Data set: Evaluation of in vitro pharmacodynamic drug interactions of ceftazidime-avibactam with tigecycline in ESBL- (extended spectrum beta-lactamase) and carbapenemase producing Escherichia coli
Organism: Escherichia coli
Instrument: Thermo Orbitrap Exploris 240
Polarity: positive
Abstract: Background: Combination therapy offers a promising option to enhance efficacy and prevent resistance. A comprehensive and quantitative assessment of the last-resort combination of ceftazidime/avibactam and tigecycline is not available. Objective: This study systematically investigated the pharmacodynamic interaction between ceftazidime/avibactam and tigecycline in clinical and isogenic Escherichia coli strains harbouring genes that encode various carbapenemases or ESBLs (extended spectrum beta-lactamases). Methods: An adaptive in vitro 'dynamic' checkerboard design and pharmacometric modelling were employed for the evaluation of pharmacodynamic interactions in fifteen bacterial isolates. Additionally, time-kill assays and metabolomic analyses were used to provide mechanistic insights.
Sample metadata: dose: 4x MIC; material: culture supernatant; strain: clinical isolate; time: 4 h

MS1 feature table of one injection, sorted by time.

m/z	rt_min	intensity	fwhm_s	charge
274.176	6.85	4.3e6	6	1
286.212	6.85	3.4e6	9	-
116.087	6.85	2.5e6	6	-
514.171	6.85	2.5e6	7	-
116.062	6.85	1.5e6	8	-
228.416	6.85	1.3e6	11	-
296.158	6.85	1.1e6	5	-
570.324	6.85	8.8e5	7	-
568.308	6.85	7.9e5	10	-
633.380	6.85	5.8e5	4	-
508.249	6.85	5.7e5	9	-
352.184	6.85	5.5e5	4	-
251.114	6.85	5.4e5	12	-
365.179	6.87	2.6e6	10	1
417.234	6.87	8.0e5	6	-
528.187	6.87	5.5e5	6	-
71.062	6.88	8.2e5	13	-
685.387	6.88	8.1e5	5	-
412.189	6.88	6.8e5	5	-
303.131	6.88	5.4e5	7	-
120.084	6.88	4.9e5	9	-
741.399	6.90	5.7e6	5	1
398.168	6.90	5.6e6	6	1
640.354	6.90	5.1e6	5	1
117.067	6.90	4.6e6	15	-
213.160	6.90	4.3e6	6	1
702.402	6.90	3.6e6	6	1
475.276	6.90	1.6e6	6	1
182.081	6.90	9.2e5	6	-
228.419	6.90	9.0e5	23	-
724.384	6.90	7.9e5	6	-
148.060	6.90	7.9e5	4	-
361.209	6.90	6.1e5	8	-
572.328	6.91	2.4e6	6	1
185.165	6.91	2.1e6	6	-
116.104	6.91	1.5e6	6	-
381.153	6.91	1.0e6	9	-
746.427	6.91	9.9e5	6	-
517.297	6.91	9.2e5	5	-
677.349	6.91	8.7e5	5	-
247.129	6.91	7.8e5	5	-
757.373	6.91	6.2e5	5	-
717.402	6.93	6.1e6	4	1
318.144	6.93	5.6e6	9	1
458.192	6.93	3.2e6	6	1
143.118	6.93	3.2e6	10	-
739.383	6.93	1.7e6	6	1
675.391	6.93	6.6e5	8	-
493.265	6.93	5.0e5	7	-
700.386	6.94	1.5e6	6	-
555.313	6.94	1.0e6	6	-
412.219	6.94	6.1e5	9	-
675.333	6.94	5.3e5	4	-
715.386	6.96	4.9e6	4	1
380.179	6.96	4.8e6	6	1
396.153	6.96	1.9e6	4	-
737.368	6.96	1.6e6	4	-
570.312	6.96	1.6e6	5	-
195.087	6.96	1.5e6	16	-
399.235	6.96	1.1e6	7	-
271.129	6.96	9.1e5	5	-
515.282	6.96	9.0e5	6	-
359.194	6.96	8.0e5	6	-
425.179	6.96	6.8e5	15	-
346.197	6.97	2.4e6	6	-
744.412	6.97	1.4e6	5	1
503.271	6.97	9.3e5	5	-
629.349	6.97	5.0e5	5	-
240.134	6.99	1.5e6	9	-
442.197	7.00	1.4e6	6	1
70.067	7.00	8.1e5	14	-
366.177	7.02	2.0e6	7	1
275.124	7.02	2.0e6	5	-
451.218	7.02	1.1e6	5	1
106.086	7.02	6.8e5	9	-
469.204	7.02	6.2e5	9	-
513.237	7.02	5.5e5	6	1
288.191	7.02	5.1e5	7	-
237.087	7.04	6.6e6	11	1
400.219	7.04	1.8e6	8	1
507.244	7.04	1.5e6	20	-
116.054	7.04	1.1e6	4	-
162.117	7.04	5.9e5	6	-
495.245	7.05	2.0e6	6	1
491.253	7.05	8.2e5	6	1
177.102	7.05	7.9e5	6	-
301.119	7.05	5.4e5	5	-
281.160	7.07	2.6e6	7	1
431.250	7.07	7.1e5	9	1
310.176	7.07	5.8e5	19	-
146.060	7.07	5.6e5	12	-
187.108	7.08	2.9e6	21	-
409.205	7.08	2.1e6	14	1
599.339	7.08	1.6e6	12	1
217.118	7.08	1.4e6	19	-
509.260	7.08	1.2e6	6	1
347.171	7.08	6.3e5	6	-
378.169	7.10	3.1e6	5	1
382.197	7.10	2.8e6	7	1
267.134	7.10	1.2e6	7	1
246.145	7.10	1.1e6	7	-
256.165	7.10	6.8e5	17	-
446.189	7.10	6.4e5	6	-
374.192	7.10	6.4e5	6	-
317.182	7.10	5.8e5	6	-
477.237	7.11	1.2e6	10	1
429.234	7.11	5.9e5	5	-
302.182	7.13	1.0e6	6	-
417.180	7.13	1.0e6	6	1
174.112	7.13	7.5e5	17	-
459.256	7.13	6.3e5	6	-
339.166	7.13	5.7e5	7	-
221.095	7.14	4.0e6	5	1
496.287	7.14	1.6e6	11	1
566.293	7.14	9.8e5	7	1
470.260	7.14	9.2e5	7	-
353.182	7.14	5.2e5	7	-
272.197	7.16	5.8e6	6	1
399.235	7.16	4.5e6	10	1
334.197	7.16	5.7e5	7	-
371.229	7.17	1.2e6	6	1
356.145	7.17	9.3e5	7	-
489.255	7.17	8.6e5	19	1
358.161	7.19	1.5e6	5	1
463.216	7.19	1.2e6	10	1
321.168	7.19	1.2e6	5	-
230.092	7.19	1.1e6	11	-
313.121	7.19	1.1e6	7	-
513.281	7.21	3.8e6	9	1
523.239	7.21	1.3e6	5	1
171.113	7.21	6.6e5	8	-
665.349	7.21	5.7e5	7	-
405.213	7.21	5.1e5	10	-
71.068	7.22	1.0e6	16	-
280.129	7.22	9.5e5	6	-
557.260	7.24	4.2e6	6	1
70.064	7.24	3.0e6	6	-
280.131	7.24	2.1e6	5	-
167.089	7.24	1.2e6	57	-
301.115	7.24	1.0e6	6	-
220.131	7.24	1.0e6	8	-
69.784	7.24	7.5e5	6	-
622.308	7.24	6.4e5	5	-
60.044	7.24	5.8e5	6	-
150.058	7.25	6.6e6	6	-
120.065	7.25	1.4e6	67	-
607.308	7.25	9.5e5	5	-
568.297	7.25	7.9e5	6	-
174.132	7.25	5.8e5	10	-
60.043	7.25	5.1e5	12	-
350.174	7.27	5.1e5	6	-
725.371	7.27	4.9e5	6	-
329.182	7.28	4.6e6	6	1
447.245	7.28	3.5e6	6	1
692.360	7.28	1.6e6	5	1
475.239	7.28	6.6e5	6	-
571.417	7.30	2.6e6	8	1
251.114	7.30	1.1e6	6	-
260.160	7.30	1.1e6	6	-
285.101	7.30	6.8e5	9	-
276.134	7.30	6.2e5	5	-
351.164	7.30	5.3e5	6	-
173.128	7.31	6.5e6	6	-
404.227	7.31	2.4e6	5	1
357.213	7.31	1.7e6	13	-
795.471	7.31	1.7e6	4	1
527.282	7.31	1.4e6	22	-
69.070	7.31	1.4e6	6	-
594.360	7.31	1.1e6	5	-
302.171	7.31	8.3e5	20	-
305.113	7.31	8.1e5	5	-
360.154	7.31	7.7e5	6	-
420.201	7.31	6.8e5	5	-
272.197	7.33	4.2e6	6	1
452.190	7.33	4.1e6	5	1
626.350	7.33	3.7e6	5	1
613.366	7.33	2.6e6	4	1
304.169	7.33	1.2e6	6	-
468.281	7.33	1.1e6	11	1
498.138	7.33	8.2e5	4	-
685.423	7.33	6.3e5	5	-
527.327	7.33	5.3e5	11	-
652.341	7.33	4.9e5	4	-
373.208	7.35	9.0e5	7	-
303.202	7.35	6.5e5	6	-
74.060	7.35	6.1e5	9	-
410.203	7.36	1.3e6	5	1
173.092	7.36	1.2e6	6	-
175.090	7.36	7.7e5	6	-
274.176	7.36	5.3e5	11	-
283.126	7.38	2.3e6	6	1
331.209	7.38	1.0e6	6	-
385.219	7.38	8.8e5	7	1
90.055	7.39	1.2e6	51	-
500.355	7.39	8.8e5	6	1
225.123	7.39	7.7e5	7	-
330.059	7.39	7.0e5	5	-
347.171	7.39	5.8e5	6	-
471.256	7.41	2.4e6	13	1
401.287	7.41	2.4e6	6	1
197.128	7.41	2.1e6	7	1
242.150	7.41	8.9e5	6	-
404.179	7.41	7.9e5	6	-
506.333	7.41	6.5e5	6	1
499.214	7.41	5.4e5	5	-
154.086	7.41	5.4e5	18	-
526.323	7.42	2.0e6	11	-
371.229	7.42	1.8e6	6	1
493.238	7.42	1.4e6	6	1
454.302	7.42	9.1e5	17	1
117.074	7.44	4.7e6	10	-
460.313	7.44	4.6e6	6	1
502.287	7.44	7.0e5	5	-
570.324	7.44	5.4e5	5	-
183.113	7.45	4.3e6	4	1
581.329	7.45	3.9e6	4	1
338.171	7.45	3.2e6	6	1
509.212	7.45	2.9e6	4	1
312.153	7.45	2.8e6	5	1
489.303	7.45	1.8e6	4	-
299.100	7.45	1.6e6	7	-
143.081	7.45	1.3e6	7	-
271.153	7.45	9.3e5	4	-
629.328	7.45	8.9e5	4	-
367.217	7.45	6.6e5	6	-
425.179	7.45	5.7e5	5	-
201.123	7.47	5.8e6	6	1
452.190	7.47	3.5e6	6	1
376.127	7.47	3.3e6	4	1
74.060	7.47	1.4e6	6	-
373.281	7.47	1.0e6	14	-
285.101	7.47	8.9e5	6	-
565.238	7.47	8.9e5	5	-
291.074	7.47	7.2e5	4	-
438.175	7.47	6.8e5	4	-
275.139	7.47	6.1e5	5	-
396.164	7.47	5.6e5	4	-
293.163	7.47	5.0e5	5	-
366.082	7.48	2.7e6	3	-
219.141	7.48	7.4e5	5	-
220.131	7.48	5.7e5	7	-
221.138	7.48	5.6e5	7	-
295.045	7.50	6.0e6	5	1
117.074	7.50	3.2e6	6	-
622.164	7.50	3.1e6	4	-
513.172	7.50	3.0e6	3	-
323.057	7.50	2.2e6	7	1
553.125	7.50	1.9e6	3	-
346.197	7.50	1.9e6	6	1
521.117	7.50	1.3e6	3	-
265.035	7.50	8.3e5	4	-
119.049	7.50	8.0e5	7	-
345.144	7.52	5.1e6	6	1
514.075	7.52	1.0e6	5	-
714.190	7.52	8.2e5	4	1
384.153	7.52	5.2e5	5	-
188.101	7.53	2.3e6	12	-
123.044	7.53	1.5e6	12	1
210.064	7.53	9.2e5	4	-
490.146	7.53	9.1e5	8	1
171.075	7.53	6.1e5	10	-
136.076	7.55	6.4e6	12	1
183.084	7.55	5.6e6	12	1
420.153	7.55	5.5e6	6	1
440.166	7.55	1.8e6	5	1
147.044	7.55	1.6e6	12	1
333.084	7.55	1.3e6	5	1
517.177	7.55	1.3e6	4	1
284.100	7.55	7.8e5	5	-
62.060	7.55	7.6e5	10	-
371.040	7.55	5.6e5	4	-
335.004	7.56	5.1e6	6	1
382.137	7.56	3.9e6	4	1
259.092	7.56	2.4e6	5	1
372.960	7.56	1.7e6	5	1
555.133	7.56	1.6e6	5	-
458.109	7.56	1.4e6	7	1
593.089	7.56	8.4e5	4	1
297.048	7.56	8.0e5	5	1
477.022	7.56	6.1e5	7	1
631.044	7.56	5.4e5	4	-
104.070	7.59	4.4e6	5	1
87.044	7.59	1.8e6	4	-
86.060	7.59	1.1e6	6	-
570.324	7.61	1.8e6	6	1
239.154	7.61	1.5e6	4	1
400.201	7.61	1.2e6	5	1
122.924	7.61	8.2e5	6	-
439.243	7.61	5.9e5	6	-
281.101	7.62	5.0e6	5	1
435.271	7.62	5.0e6	7	1
407.265	7.62	4.7e6	8	1
292.117	7.62	2.9e6	4	-
164.092	7.62	1.3e6	3	-
445.221	7.62	1.1e6	6	1
304.117	7.62	1.0e6	3	-
473.227	7.62	8.6e5	5	1
254.161	7.62	8.2e5	4	-
244.213	7.62	8.1e5	6	-
612.334	7.62	7.6e5	22	1
146.081	7.62	7.1e5	4	-
379.007	7.62	5.9e5	6	-
104.070	7.64	2.6e6	5	-
265.035	7.64	2.3e6	4	1
144.102	7.64	5.8e5	12	-
521.117	7.64	4.9e5	4	-
338.171	7.65	6.8e5	6	1
242.150	7.67	6.4e6	6	1
433.219	7.67	1.1e6	14	-
404.169	7.69	1.3e6	4	1
411.237	7.69	1.0e6	4	1
650.290	7.69	7.2e5	6	-
593.342	7.69	5.7e5	4	-
461.260	7.69	5.3e5	6	1
225.171	7.69	5.1e5	6	-
313.163	7.69	4.9e5	5	-
289.062	7.70	4.5e6	4	1
233.149	7.70	4.2e6	6	1
275.208	7.70	3.6e6	23	1
509.212	7.70	2.6e6	4	1
592.248	7.70	9.6e5	5	-
371.229	7.70	6.1e5	6	1
521.248	7.70	5.2e5	4	-
438.175	7.70	4.9e5	4	-
366.213	7.72	6.4e6	9	1
150.058	7.72	5.8e6	11	-
420.153	7.72	3.3e6	5	1
454.302	7.72	2.7e6	9	1
328.127	7.72	1.9e6	7	1
500.355	7.72	1.5e6	6	1
427.255	7.72	1.4e6	5	1
471.256	7.72	8.9e5	7	1
233.095	7.72	8.3e5	5	-
190.053	7.72	7.4e5	5	-
273.088	7.72	7.1e5	4	-
74.060	7.72	6.3e5	13	-
571.265	7.73	2.5e6	6	1
589.366	7.73	5.5e5	8	1
117.074	7.75	3.6e6	13	1
447.245	7.75	1.5e6	6	1
373.208	7.75	7.5e5	6	-
400.219	7.75	5.4e5	12	-
225.098	7.76	6.1e6	6	1
290.171	7.76	3.8e6	6	1
173.128	7.76	3.2e6	6	1
120.081	7.76	2.3e6	14	-
201.123	7.76	2.1e6	8	1
143.081	7.76	1.2e6	8	1
555.386	7.78	1.5e6	11	-
300.203	7.78	1.1e6	6	1
215.127	7.78	1.0e6	5	-
740.392	7.78	6.0e5	9	1
199.108	7.79	1.7e6	6	1
133.032	7.79	1.4e6	7	-
173.092	7.79	9.8e5	6	-
277.085	7.79	9.5e5	6	-
454.266	7.79	6.2e5	8	1
272.197	7.81	2.6e6	10	1
554.292	7.81	1.6e6	11	1
452.190	7.81	1.2e6	7	1
721.387	7.81	9.2e5	15	1
259.153	7.81	8.8e5	6	-
150.058	7.82	6.4e6	7	-
570.324	7.82	4.2e6	8	1
129.102	7.82	8.0e5	6	-
157.097	7.82	7.1e5	6	-
436.216	7.82	6.5e5	6	1
246.145	7.84	1.6e6	6	1
90.055	7.84	8.0e5	4	-
424.208	7.84	6.1e5	7	1
230.150	7.86	4.0e6	6	1
341.182	7.86	2.6e6	6	1
303.202	7.86	1.1e6	16	1
359.265	7.87	2.9e6	14	1
271.153	7.87	5.8e5	5	-
483.292	7.89	5.9e6	9	1
222.076	7.89	1.2e6	5	1
302.171	7.89	9.2e5	5	-
572.329	7.89	7.3e5	7	1
719.418	7.90	1.7e6	5	1
213.160	7.90	1.0e6	6	1
398.169	7.90	9.2e5	6	1
115.087	7.90	7.5e5	15	-
148.097	7.90	7.3e5	7	-
412.183	7.90	6.6e5	6	-
185.165	7.92	5.2e5	6	-
546.313	7.93	9.5e5	5	1
305.134	7.93	8.2e5	8	-
778.408	7.93	8.0e5	14	1
143.118	7.93	5.3e5	7	-
550.334	7.93	5.0e5	7	1
405.213	7.95	3.9e6	12	1
320.181	7.95	9.1e5	7	1
378.169	7.96	5.7e5	6	-
598.330	7.98	1.1e6	10	1
227.655	7.98	8.8e5	20	2
206.102	7.98	5.6e5	5	-
261.144	7.99	5.2e6	6	1
277.118	7.99	3.3e6	7	1
357.213	7.99	2.6e6	19	1
